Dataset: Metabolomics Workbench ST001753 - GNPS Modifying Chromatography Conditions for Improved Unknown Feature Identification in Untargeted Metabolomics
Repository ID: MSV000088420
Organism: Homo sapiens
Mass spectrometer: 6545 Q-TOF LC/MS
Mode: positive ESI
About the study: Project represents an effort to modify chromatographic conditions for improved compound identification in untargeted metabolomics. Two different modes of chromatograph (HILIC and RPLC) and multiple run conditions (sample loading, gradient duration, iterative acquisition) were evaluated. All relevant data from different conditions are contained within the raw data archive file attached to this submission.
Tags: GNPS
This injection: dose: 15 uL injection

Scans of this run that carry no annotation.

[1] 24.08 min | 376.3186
59.0503 → 3
133.0852 → 8
162.0502 → 17
211.2472 → 4
238.1447 → 4
376.3193 → 100

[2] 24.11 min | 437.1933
89.0566 → 10
162.0501 → 24
178.0919 → 6
184.0962 → 9
234.9720 → 4
299.0218 → 7
303.1213 → 10
370.0899 → 10
378.0899 → 9
385.2992 → 1
419.3060 → 1
437.1931 → 100

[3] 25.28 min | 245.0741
86.0622 → 6
110.0610 → 2
125.0286 → 4
143.0301 → 14
158.0808 → 10
158.1161 → 1
210.0910 → 1
218.0822 → 11
245.0722 → 100

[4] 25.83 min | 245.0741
109.1018 → 21
143.0257 → 2
163.1006 → 15
163.1437 → 1
187.0319 → 2
202.0661 → 8
223.1828 → 2
245.0735 → 100

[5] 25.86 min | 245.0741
83.0217 → 32
83.0502 → 3
228.0782 → 18
245.0728 → 100

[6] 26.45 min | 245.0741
58.0640 → 57
112.0736 → 51
143.0272 → 23
143.0500 → 3
161.0584 → 40
184.0893 → 55
185.1091 → 9
199.0263 → 34
228.0671 → 100
228.1124 → 10
228.1499 → 5
245.0707 → 68

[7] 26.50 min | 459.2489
45.0454 → 100
46.0478 → 4
72.0807 → 2
89.0599 → 4
103.0391 → 11
119.0845 → 17
131.0699 → 3
197.0788 → 3
235.1127 → 3
253.1363 → 4
279.1505 → 4
283.1521 → 2
295.1740 → 3
339.1937 → 3
367.7991 → 5
441.8046 → 3

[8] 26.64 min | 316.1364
46.0482 → 22
51.9353 → 16
69.0714 → 7
84.0791 → 11
86.0567 → 8
106.0845 → 14
120.0750 → 7
143.0299 → 32
149.0938 → 14
154.0817 → 14
167.0263 → 11
173.0385 → 18
194.1136 → 18
196.0937 → 85
201.0601 → 8
202.0636 → 5
214.1164 → 10
218.0686 → 11
218.1097 → 8
230.0722 → 5
236.1236 → 25
243.0433 → 11
256.1133 → 15
270.1280 → 10
271.0499 → 48
280.1151 → 15
288.0713 → 6
316.1331 → 100

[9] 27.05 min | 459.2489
45.0453 → 100
59.0615 → 2
85.0298 → 6
89.0604 → 10
118.0838 → 8
119.0846 → 35
120.0869 → 4
129.0588 → 4
133.0849 → 6
135.0794 → 12
185.1496 → 4
214.1405 → 3
253.1413 → 2
381.2481 → 2
415.2042 → 4

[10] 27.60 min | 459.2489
45.0351 → 16
45.0453 → 100
61.0518 → 3
89.0601 → 2
103.0348 → 3
119.0846 → 28
123.0396 → 2
165.0874 → 2
214.1385 → 4
327.1212 → 6
397.8049 → 2
441.8027 → 4
442.8062 → 3

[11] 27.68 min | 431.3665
45.0450 → 100
46.0501 → 8
119.0865 → 13
132.0777 → 16
135.0825 → 7
185.0782 → 13
210.0416 → 5
297.1075 → 2
342.0121 → 5
415.2586 → 5

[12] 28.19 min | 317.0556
45.0453 → 10
86.9917 → 5
90.9764 → 7
115.0369 → 3
176.0379 → 3
186.9787 → 3
186.9932 → 4
197.0461 → 5
198.1750 → 4
213.0447 → 12
228.1171 → 3
243.0521 → 11
257.1108 → 3
271.0487 → 95
299.0423 → 6
300.2772 → 3
317.0562 → 100

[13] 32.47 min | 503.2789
73.0274 → 79
111.0828 → 49
147.0643 → 53
169.0912 → 6
223.1324 → 25
281.0461 → 58
331.1250 → 17
341.0167 → 54
350.3396 → 27
356.9609 → 100
357.0477 → 4
386.9192 → 15
484.4002 → 33

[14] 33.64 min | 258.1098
71.0728 → 3
86.0967 → 15
98.9836 → 2
104.1071 → 100
105.1107 → 2
124.9994 → 15
184.0725 → 8
258.1108 → 3

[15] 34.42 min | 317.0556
85.1000 → 4
124.0654 → 3
124.0802 → 2
169.0515 → 7
213.0442 → 24
227.0597 → 5
230.0798 → 3
243.0547 → 9
255.0540 → 6
256.2574 → 4
271.0497 → 100
272.0515 → 6
299.0435 → 19
300.1317 → 4
317.0552 → 71

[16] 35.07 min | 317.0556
107.0899 → 3
169.0569 → 8
183.0721 → 2
213.0440 → 11
227.0601 → 2
229.0364 → 3
243.0585 → 6
243.0966 → 2
258.0343 → 3
271.0495 → 76
272.0549 → 3
289.0563 → 3
299.0419 → 12
317.0546 → 100

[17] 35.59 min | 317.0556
45.0463 → 4
113.0579 → 4
123.0385 → 3
169.0498 → 3
197.0495 → 4
213.0411 → 8
214.0444 → 5
227.0569 → 3
243.0541 → 4
255.0538 → 1
271.0501 → 61
272.0531 → 5
299.0419 → 21
300.0469 → 1
317.0546 → 100

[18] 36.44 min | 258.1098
45.0343 → 4
56.0490 → 3
60.0797 → 2
70.0666 → 4
86.0963 → 15
98.9839 → 5
104.1067 → 100
123.0823 → 2
124.9999 → 17
147.1091 → 2
184.0755 → 2

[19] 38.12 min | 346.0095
84.9590 → 6
112.0990 → 100
113.0604 → 10
113.1061 → 24
140.0012 → 13
143.0019 → 12
154.0156 → 6
168.0332 → 19
183.9884 → 9
185.0071 → 7
186.0075 → 21
186.0468 → 12
187.0520 → 42
196.0273 → 6
197.0338 → 9
199.0171 → 36
200.9689 → 8
202.9815 → 6
212.0227 → 36
214.0358 → 17
215.0469 → 20
229.9953 → 26
243.0088 → 22
258.0302 → 65
285.0153 → 15
298.3102 → 8
302.0179 → 17
303.0243 → 18

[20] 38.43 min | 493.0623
59.0617 → 11
80.9503 → 5
84.0434 → 18
112.0994 → 3
130.0502 → 30
148.0595 → 82
156.0741 → 7
196.0260 → 7
199.0155 → 2
237.1058 → 6
250.1767 → 18
258.0279 → 26
265.2732 → 3
301.9871 → 4
302.0175 → 100
346.0067 → 67
347.0137 → 14
378.2109 → 5
378.2310 → 2
403.1624 → 9
419.2260 → 4
420.2283 → 6

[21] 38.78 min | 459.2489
45.0451 → 100
89.0596 → 10
119.0872 → 21
129.0864 → 2
131.0674 → 7
133.0801 → 6
200.0431 → 6
248.9218 → 7
248.9557 → 3
415.2154 → 13
459.2529 → 8

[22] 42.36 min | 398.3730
45.0454 → 100
46.0482 → 17
87.0794 → 10
96.0890 → 13
109.0992 → 26
151.0923 → 6
180.9054 → 16
285.8913 → 18
309.2569 → 15
312.9077 → 6
314.9046 → 4
363.2795 → 4

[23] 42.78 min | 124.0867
42.0343 → 39
43.0549 → 2
66.0347 → 10
79.0533 → 10
83.0607 → 100
107.0582 → 6
124.0891 → 58

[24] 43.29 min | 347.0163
112.0997 → 12
113.1077 → 100
136.0616 → 11
143.0257 → 7
153.0080 → 15
155.0264 → 8
168.0330 → 6
169.0426 → 22
171.0571 → 23
173.0387 → 6
185.0546 → 7
186.0439 → 10
187.0525 → 96
187.9937 → 6
195.0204 → 6
197.0365 → 40
213.0313 → 21
215.0467 → 79
241.0238 → 25
243.0049 → 14
258.0288 → 5
259.0344 → 38
285.0136 → 23
299.3112 → 7
303.0247 → 26
304.0361 → 5
313.1807 → 13
347.0170 → 29

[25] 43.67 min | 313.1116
91.0533 → 3
107.0827 → 7
120.0567 → 4
130.0856 → 7
152.0420 → 7
178.0531 → 4
182.0418 → 7
209.0915 → 3
224.0995 → 9
229.0710 → 8
229.1358 → 1
231.1185 → 3
242.0510 → 6
254.1341 → 12
254.8669 → 3
255.1068 → 6
255.3158 → 5
256.1146 → 1
313.1104 → 100

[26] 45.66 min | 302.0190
45.0439 → 37
70.0644 → 67
97.0743 → 21
108.9620 → 22
111.9701 → 11
111.9846 → 21
112.0976 → 100
112.9897 → 20
115.9771 → 23
124.9940 → 36
140.0021 → 26
154.0159 → 12
155.1025 → 24
158.9975 → 14
168.0341 → 26
170.0140 → 29
184.0282 → 12
185.0110 → 12
186.0089 → 51
186.0396 → 10
195.0142 → 19
199.0167 → 30
223.0172 → 9
256.2628 → 11
258.0235 → 46
259.1561 → 10
271.9595 → 13
284.2950 → 52

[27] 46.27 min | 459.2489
45.0451 → 100
85.0277 → 11
100.1074 → 4
133.0839 → 4
135.0779 → 9
175.1167 → 8
198.1165 → 5
361.0183 → 6
367.7981 → 6
397.3090 → 5
417.8041 → 6

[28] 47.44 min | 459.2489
45.0453 → 100
86.0951 → 8
87.0421 → 5
89.0599 → 7
91.0531 → 7
111.0463 → 17
119.0831 → 19
132.0743 → 6
133.0829 → 9
147.1066 → 2
148.1159 → 9
214.1429 → 9
255.1260 → 2
368.1332 → 14
415.2067 → 4

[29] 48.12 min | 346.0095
58.0638 → 16
70.0665 → 64
73.0269 → 14
96.9593 → 15
112.0976 → 82
113.1039 → 31
118.0853 → 49
134.0329 → 28
140.0003 → 20
155.0227 → 18
158.9968 → 18
171.0224 → 15
171.0510 → 13
186.8998 → 22
187.0467 → 13
196.0250 → 20
199.0158 → 84
212.0219 → 26
215.0563 → 13
229.9991 → 20
243.0011 → 32
258.0282 → 100
284.0324 → 27
298.3120 → 47
298.9648 → 20
302.0240 → 49
303.0231 → 44
310.1042 → 15

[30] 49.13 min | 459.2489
45.0453 → 100
119.0867 → 19
183.0663 → 11
189.0120 → 3
291.1154 → 3
362.0074 → 2
401.9524 → 6
405.3971 → 5
415.1930 → 4
441.7917 → 2

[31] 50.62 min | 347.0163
112.1001 → 9
113.1060 → 67
114.1115 → 6
122.0798 → 40
155.0280 → 61
169.0341 → 17
171.0553 → 13
185.0102 → 8
185.0301 → 21
187.0528 → 100
188.9856 → 20
197.0348 → 57
212.0222 → 11
213.0300 → 21
215.0460 → 46
215.0609 → 42
230.0000 → 22
232.9715 → 8
241.0256 → 54
243.0072 → 12
257.0204 → 35
259.0356 → 41
285.0189 → 24
298.3072 → 21
299.3102 → 12
303.0268 → 79
329.0090 → 20
347.0208 → 77

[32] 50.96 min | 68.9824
41.0383 → 31
41.2521 → 16
42.0342 → 100

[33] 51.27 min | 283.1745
45.0346 → 100
61.0401 → 10
73.0638 → 5
89.0600 → 26
95.0849 → 3
133.0860 → 11

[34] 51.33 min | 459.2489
45.0452 → 100
45.9367 → 2
80.9473 → 3
89.0593 → 5
119.0866 → 23
140.0420 → 11
272.2570 → 3
372.9471 → 5
441.7962 → 5
442.7982 → 4

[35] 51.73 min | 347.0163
111.0932 → 11
113.1052 → 94
128.0134 → 38
153.0030 → 47
155.0275 → 15
171.0193 → 14
171.0531 → 27
173.9842 → 19
178.1560 → 21
184.9588 → 23
185.0529 → 15
187.0518 → 100
188.0567 → 24
188.9958 → 17
195.0169 → 23
196.0483 → 27
197.0341 → 45
199.0117 → 15
215.0424 → 46
215.2175 → 12
241.0274 → 33
258.1715 → 16
259.0341 → 48
276.9642 → 14
285.0114 → 18
303.0237 → 88
306.8546 → 19
347.0182 → 78

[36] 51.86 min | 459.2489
45.0449 → 100
119.0867 → 29
177.8895 → 15
181.0816 → 4
267.1559 → 3
374.9696 → 2
402.0269 → 7
415.2073 → 4
441.0448 → 10

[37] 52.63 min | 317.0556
165.0520 → 7
169.0525 → 4
176.0818 → 5
199.0616 → 4
213.0439 → 24
227.0607 → 8
231.0506 → 5
239.9673 → 10
243.0545 → 7
255.0522 → 5
257.0303 → 3
258.9101 → 5
271.0491 → 100
272.0461 → 8
299.0483 → 18
317.0550 → 82

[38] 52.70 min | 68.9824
41.0384 → 49
42.0337 → 100
62.3886 → 13

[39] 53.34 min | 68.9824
42.0329 → 100

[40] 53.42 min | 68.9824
41.0378 → 100
42.0352 → 72

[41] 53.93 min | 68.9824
42.0340 → 67
43.0194 → 100

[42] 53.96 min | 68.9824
42.0339 → 100

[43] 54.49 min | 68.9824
41.0006 → 79
41.0392 → 58
42.0343 → 100

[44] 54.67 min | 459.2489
45.0451 → 100
59.0592 → 6
72.0454 → 9
119.0830 → 14
119.9037 → 4
179.1417 → 10
214.1453 → 4
367.8004 → 5
441.7928 → 3

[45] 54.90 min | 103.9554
58.0644 → 95
58.9333 → 25
60.0802 → 100

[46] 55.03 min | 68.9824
41.0404 → 32
42.0334 → 100

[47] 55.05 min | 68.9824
42.0335 → 100

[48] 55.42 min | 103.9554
45.0345 → 81
61.4065 → 7
76.0621 → 100

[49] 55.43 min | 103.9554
52.0298 → 26
60.0785 → 14
72.0811 → 4
78.0457 → 100

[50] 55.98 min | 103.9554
45.0339 → 100
45.0549 → 3
58.0630 → 15
72.0805 → 16

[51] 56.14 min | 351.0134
151.0957 → 10
154.9892 → 6
160.9987 → 6
169.0262 → 7
170.0352 → 6
171.9666 → 6
173.0370 → 21
173.9858 → 7
188.9964 → 37
191.0112 → 7
191.9595 → 37
194.1672 → 5
199.9936 → 4
203.0107 → 5
204.0174 → 7
215.0225 → 4
217.0273 → 100
235.0002 → 9
235.0318 → 5
248.0072 → 12
261.0165 → 27
263.0323 → 54
290.9941 → 5
293.1653 → 7
307.0234 → 65
333.1720 → 5
333.1942 → 5
351.0147 → 62
